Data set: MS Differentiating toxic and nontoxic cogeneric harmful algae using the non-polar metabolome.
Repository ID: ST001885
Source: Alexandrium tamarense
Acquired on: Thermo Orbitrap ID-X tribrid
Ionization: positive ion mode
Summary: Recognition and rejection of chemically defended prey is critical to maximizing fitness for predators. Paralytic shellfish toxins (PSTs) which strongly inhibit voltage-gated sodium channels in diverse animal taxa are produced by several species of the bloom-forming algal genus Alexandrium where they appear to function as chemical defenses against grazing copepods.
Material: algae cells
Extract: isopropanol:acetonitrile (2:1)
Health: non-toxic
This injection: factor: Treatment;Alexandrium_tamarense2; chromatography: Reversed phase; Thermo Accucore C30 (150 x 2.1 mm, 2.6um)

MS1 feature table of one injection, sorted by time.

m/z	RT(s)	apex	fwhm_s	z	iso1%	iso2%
982.880	572	4.3e6	4	1	59	27
1359.266	572	2.5e6	3	1	99	51
371.316	572	2.1e6	25	-	-	-
1421.282	572	1.0e6	3	1	120	69
1969.834	572	6.4e5	3	1	125	108
770.681	572	3.7e6	4	1	57	16
1129.010	572	1.9e6	4	1	73	34
1307.234	572	1.5e6	3	1	104	44
668.634	572	1.5e6	3	1	42	9
1002.942	572	7.1e5	4	1	70	28
836.728	573	5.2e6	4	1	66	19
279.159	573	1.5e6	147	1	20	-
1179.023	573	1.3e6	7	1	91	35
1333.250	573	1.2e6	4	1	105	56
1293.219	573	4.1e6	3	1	98	49
1100.979	573	3.5e6	4	1	79	-
369.352	573	2.2e6	4	1	26	4
338.342	573	9.8e5	126	1	26	-
1267.203	574	2.2e6	3	1	102	47
1892.791	574	9.6e5	2	1	66	41
1917.803	574	6.8e5	3	1	166	-
984.896	575	1.5e6	4	1	71	19
968.900	575	7.3e5	4	1	87	20
1104.990	575	7.2e5	4	1	69	-
1028.958	575	3.2e6	3	1	80	25
1078.974	575	2.5e6	3	1	75	35
1042.974	575	2.2e6	4	1	79	37
1092.989	575	2.1e6	3	1	71	32
1013.851	575	1.4e6	4	1	82	31
963.835	576	1.3e6	4	1	65	23
892.869	576	2.3e6	3	1	73	20
908.901	576	1.3e6	3	1	51	23
922.916	576	8.3e5	4	1	68	23
1060.927	576	7.2e5	3	1	57	28
1105.010	577	2.7e6	5	1	84	34
1131.026	578	2.6e6	4	1	75	32
1076.979	578	2.0e6	4	1	77	27
886.838	578	2.2e6	3	1	68	20
1050.964	578	1.1e6	3	1	64	20
1084.984	578	9.8e5	3	1	59	24
1062.958	578	7.3e5	3	1	72	36
1102.995	579	1.0e6	4	1	78	-
1004.958	580	3.5e6	4	1	70	24
1018.974	580	2.3e6	4	1	79	31
939.835	580	1.8e6	3	1	65	23
978.943	580	1.5e6	3	1	72	25
992.958	580	1.2e6	4	1	66	20
1233.089	580	8.4e5	4	1	88	63
913.820	580	7.1e5	3	1	54	27
1241.021	581	1.4e6	3	1	84	47
1111.000	581	8.2e5	4	1	75	36
994.916	581	8.1e5	3	1	79	24
1044.989	581	6.5e5	3	1	67	28
1030.974	581	9.3e5	4	1	62	-
1403.328	583	5.2e6	3	1	106	63
942.828	583	6.9e5	4	1	71	22
1386.302	583	6.3e5	2	1	116	66
996.932	583	3.3e6	4	1	75	22
1036.927	583	7.8e5	4	1	77	30
986.911	583	6.8e5	6	1	81	-
1377.313	584	3.1e6	3	1	101	49
1360.286	584	7.7e5	3	1	112	59
1088.958	585	1.3e6	4	1	76	25
1334.271	585	1.8e6	3	1	95	52
1351.297	585	1.6e6	3	1	91	47
1133.042	585	1.3e6	4	1	82	34
920.901	585	1.1e6	3	1	59	18
866.854	586	3.2e6	4	1	60	18
1105.011	586	1.9e6	4	1	69	21
458.420	586	9.1e5	167	-	-	-
1261.120	587	1.7e6	4	1	77	35
1090.989	587	1.7e6	4	1	74	31
988.927	588	1.0e6	4	1	55	24
1032.989	588	3.6e6	3	1	75	28
1047.005	588	2.7e6	3	1	74	27
967.866	588	2.3e6	4	1	68	25
936.896	589	4.2e6	4	1	66	19
1189.098	595	1.2e6	3	1	84	37
1203.114	595	6.8e5	4	1	111	53
990.942	597	9.0e5	4	1	60	21
922.916	605	9.7e5	3	1	66	23
1301.166	611	1.6e6	4	1	98	52
1269.234	653	1.2e6	5	1	104	54
493.408	665	1.5e6	145	-	-	-
492.405	688	4.3e6	156	-	-	-
301.141	696	1.4e6	109	-	-	-
413.266	701	3.6e6	108	1	26	-
868.739	704	1.9e6	3	1	68	12
786.588	704	1.8e6	2	1	41	-
922.786	704	1.8e6	3	1	69	20
822.755	704	1.8e6	3	1	53	14
850.786	704	1.7e6	3	1	48	21
772.572	704	1.6e6	3	1	53	-
896.770	704	1.5e6	3	1	55	-
818.723	704	1.4e6	3	1	44	-
872.603	704	1.4e6	3	1	50	18
968.770	704	1.3e6	3	1	74	18
918.755	704	1.3e6	3	1	67	-
894.755	704	1.3e6	3	1	58	-
848.770	704	1.3e6	2	1	69	-
